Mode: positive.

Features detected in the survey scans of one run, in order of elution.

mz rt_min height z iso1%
601.985 2.85 4.9e3 3 112
451.739 2.85 4.3e3 - -
451.991 2.85 4.0e3 - -
257.164 2.85 1.9e4 - -
609.970 2.85 4.3e3 3 97
454.246 2.86 1.1e4 3 71
645.315 2.86 5.8e3 2 69
513.612 2.86 4.0e3 - -
590.299 2.86 3.9e3 - -
568.801 2.86 3.8e3 2 53
578.253 2.86 6.1e3 3 93
623.819 2.86 5.1e3 2 76
538.529 2.86 4.9e3 - -
538.277 2.86 4.5e3 2 70
847.900 2.87 7.3e3 2 93
594.615 2.87 7.0e3 3 90
434.193 2.87 6.5e3 - -
433.940 2.87 6.3e3 - -
498.233 2.87 5.1e3 - -
595.289 2.87 4.6e3 - -
469.501 2.87 2.4e4 2 63
625.664 2.87 1.5e4 3 93
501.605 2.87 1.5e4 3 77
552.785 2.87 5.9e3 2 42
519.301 2.87 5.2e3 - -
751.900 2.87 5.1e3 2 90
436.667 2.87 4.8e3 2 41
552.535 2.87 4.8e3 2 64
519.628 2.87 4.8e3 3 51
393.202 2.88 1.2e4 2 42
539.778 2.88 1.2e4 2 70
393.452 2.88 1.2e4 - -
523.935 2.88 7.1e3 3 78
443.597 2.88 6.6e3 3 74
470.254 2.88 5.6e3 - -
360.187 2.89 1.3e4 3 57
531.792 2.89 7.6e3 2 66
580.827 2.89 6.7e3 - -
886.515 2.89 5.0e3 1 43
698.364 2.89 4.5e3 - -
